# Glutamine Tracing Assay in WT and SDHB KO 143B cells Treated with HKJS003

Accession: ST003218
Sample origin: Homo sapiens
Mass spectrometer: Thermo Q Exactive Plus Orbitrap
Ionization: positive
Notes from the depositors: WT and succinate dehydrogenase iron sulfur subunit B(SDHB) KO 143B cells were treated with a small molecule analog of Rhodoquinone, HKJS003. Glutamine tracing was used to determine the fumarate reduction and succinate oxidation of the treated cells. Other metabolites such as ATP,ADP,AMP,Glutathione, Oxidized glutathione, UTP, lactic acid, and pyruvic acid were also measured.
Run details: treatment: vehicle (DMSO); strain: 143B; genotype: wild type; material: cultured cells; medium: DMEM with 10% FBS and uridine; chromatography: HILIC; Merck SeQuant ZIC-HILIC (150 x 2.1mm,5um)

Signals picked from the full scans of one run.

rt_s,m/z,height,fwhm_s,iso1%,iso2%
368,153.077,3.8e4,32,-,-
368,420.332,3.2e4,17,-,-
369,113.048,3.2e5,14,-,-
369,245.090,1.3e5,14,-,-
369,267.072,1.3e5,14,-,-
369,178.087,1.3e5,24,-,-
369,150.078,9.9e4,29,-,-
371,157.061,7.7e4,13,-,-
371,186.944,5.5e4,17,-,-
371,234.185,4.7e4,53,-,-
371,122.060,3.2e4,13,-,-
372,166.134,6.3e4,104,-,-
372,322.187,6.2e4,20,-,-
372,213.185,4.5e4,33,-,-
372,82.014,4.3e4,19,-,-
372,225.185,4.3e4,32,-,-
372,137.096,4.1e4,25,-,-
372,149.096,4.0e4,33,-,-
372,134.097,3.9e4,19,-,-
372,186.076,3.8e4,17,-,-
372,168.066,3.4e4,13,-,-
372,180.113,3.4e4,20,-,-
372,158.081,3.4e4,13,-,-
374,122.007,8.2e4,20,-,-
374,168.102,4.5e4,29,-,-
374,200.128,4.5e4,29,-,-
374,87.045,4.3e4,26,-,-
374,205.119,4.2e4,12,-,-
374,182.129,4.2e4,27,-,-
374,181.097,3.7e4,9,-,-
374,658.510,3.6e4,25,-,-
374,436.342,3.5e4,12,-,-
374,388.255,3.3e4,12,-,-
375,127.123,5.0e4,14,-,-
375,192.102,4.4e4,12,-,-
375,168.946,4.0e4,12,-,-
375,424.363,3.9e4,39,-,-
375,135.081,3.7e4,29,-,-
375,212.129,3.2e4,14,-,-
375,128.093,3.2e4,12,-,-
376,170.118,2.0e5,17,-,-
376,182.048,1.4e5,14,-,-
376,120.973,5.2e4,9,-,-
376,78.956,4.3e4,23,-,-
376,169.109,3.4e4,16,-,-
376,289.274,3.4e4,9,-,-
378,193.122,8.0e4,29,-,-
378,141.051,6.8e4,49,-,-
378,110.097,5.0e4,13,-,-
378,183.113,4.1e4,30,-,-
379,204.134,4.1e5,16,13,-
379,144.928,2.2e5,23,-,-
379,166.065,8.6e4,95,-,-
379,194.067,6.1e4,12,-,-
379,212.033,5.3e4,20,-,-
379,197.154,4.0e4,6,-,-
379,173.137,3.9e4,12,-,-
379,261.121,3.8e4,12,-,-
379,115.964,3.7e4,17,-,-
381,198.017,8.5e4,23,-,-
382,187.108,2.3e5,24,19,-
382,194.048,8.4e4,25,-,-
382,172.146,4.2e4,19,-,-
382,244.191,4.1e4,23,-,-
382,536.374,4.0e4,9,-,-
382,107.071,3.3e4,13,-,-
384,221.075,1.3e5,26,-,-
384,220.041,8.2e4,6,-,-
384,126.055,5.9e4,43,-,-
384,192.124,5.6e4,22,-,-
384,158.165,4.4e4,14,-,-
384,251.201,4.1e4,13,-,-
385,118.081,1.7e5,12,-,-
385,288.228,8.7e4,12,-,-
385,174.039,5.1e4,13,-,-
385,173.129,5.0e4,12,-,-
385,122.081,4.7e4,12,-,-
385,167.129,4.4e4,29,-,-
385,761.221,4.2e4,16,-,-
385,180.150,4.0e4,27,-,-
385,124.044,3.9e4,32,-,-
387,148.097,3.3e5,19,-,-
387,127.050,2.1e5,17,-,-
387,198.124,8.7e4,16,-,-
387,216.049,6.8e4,10,-,-
387,175.023,6.2e4,9,-,-
387,257.074,6.2e4,12,-,-
387,357.147,5.4e4,30,-,-
387,319.109,5.1e4,10,-,-
387,116.082,4.7e4,43,-,-
387,178.024,4.1e4,7,-,-
387,99.067,3.2e4,10,-,-
388,244.079,3.7e5,17,-,-
388,267.158,7.5e4,23,-,-
388,258.207,4.4e4,19,-,-
389,84.081,2.9e5,145,-,-
389,222.108,2.2e5,19,-,-
389,245.076,1.5e5,17,-,-
389,227.114,9.7e4,29,-,-
389,194.103,9.5e4,13,-,-
